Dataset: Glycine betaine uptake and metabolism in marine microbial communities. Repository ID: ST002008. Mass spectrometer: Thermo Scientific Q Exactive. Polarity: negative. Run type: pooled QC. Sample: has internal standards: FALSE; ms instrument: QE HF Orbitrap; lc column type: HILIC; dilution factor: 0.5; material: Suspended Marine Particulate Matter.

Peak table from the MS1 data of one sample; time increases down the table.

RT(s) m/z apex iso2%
4 228.0698 1.7e5 -
4 208.0436 8.6e4 -
4 185.0100 3.7e4 -
5 87.0076 5.0e5 -
5 100.0393 4.9e5 -
5 74.0235 4.9e5 -
5 114.0185 4.8e5 -
5 72.0079 4.7e5 -
5 138.0299 4.7e5 -
5 100.0029 4.1e5 -
5 71.0126 4.0e5 -
5 115.9197 3.9e5 -
5 99.0076 2.5e5 -
5 164.0823 2.4e5 -
5 112.0028 1.6e5 -
5 128.0343 1.3e5 -
5 172.0068 7.5e4 -
5 103.0390 6.8e4 -
7 109.9409 2.2e5 -
7 148.1124 6.6e4 -
8 146.9651 5.4e5 -
9 116.9333 4.6e5 -
9 154.0865 1.2e5 -
10 60.8697 5.3e5 -
10 112.9981 4.5e5 -
10 188.9388 2.9e5 -
10 60.9565 2.7e5 -
10 115.0389 1.7e5 -
10 146.0238 1.4e5 -
10 129.0911 1.2e5 -
11 256.8464 1.3e5 -
12 117.0183 4.3e5 -
12 283.6293 9.2e4 -
13 228.9317 3.4e5 -
13 156.9202 1.4e5 -
14 162.9593 3.1e5 -
15 61.0167 4.4e5 -
15 178.9023 2.6e5 -
15 284.8676 2.4e5 -
15 294.9038 2.3e5 -
15 228.1382 2.2e5 -
15 112.9845 1.5e5 -
15 61.0094 1.4e5 -
16 61.0270 3.3e5 -
16 334.8964 1.9e5 -
16 239.1402 1.2e5 -
16 195.9053 1.2e5 -
17 60.9665 3.5e5 -
17 214.0802 3.2e5 -
17 205.1594 3.1e5 -
17 60.9786 2.3e5 -
17 128.0342 9.8e4 -
18 82.0399 5.4e5 -
18 80.0106 3.0e5 -
18 121.0284 2.5e5 -
18 105.0447 2.3e5 -
18 171.0667 2.2e5 -
19 92.0494 1.8e5 -
20 164.0345 1.2e5 -
20 74.9926 1.1e5 -
20 244.8748 2.4e5 -
20 61.0038 2.1e5 -
20 400.8684 2.0e5 -
23 228.1288 2.3e5 -
23 63.9994 1.5e5 -
23 102.0549 1.1e5 -
23 154.0864 8.9e4 -
25 85.0283 2.6e5 -
27 228.1234 2.0e5 -
28 60.9567 3.6e5 -
28 129.0912 1.1e5 -
29 60.9791 4.1e5 -
29 336.3277 1.9e5 -
30 227.2017 1.6e5 -
31 216.8536 1.1e5 -
32 228.1183 2.3e5 -
32 165.0186 9.6e4 -
33 95.0239 5.5e5 -
33 65.9972 4.8e5 -
33 177.0775 4.1e5 -
33 99.0189 3.9e5 -
33 198.0780 3.9e5 -
33 96.0556 3.6e5 -
33 189.0776 3.4e5 -
33 97.0396 2.8e5 -
34 114.0186 3.1e5 -
36 325.1847 1.1e5 -
37 228.1135 2.1e5 -
37 334.8966 1.2e5 -
41 61.0270 3.2e5 -
42 227.2016 1.6e5 -
44 138.0188 1.2e5 -
45 61.0269 3.5e5 -
47 239.1401 1.4e5 -
48 87.0188 1.2e5 -
49 95.0240 1.8e5 -
50 131.0353 5.4e5 -
50 118.0400 5.2e5 -
50 133.0510 4.1e5 -
50 171.0668 4.1e5 -
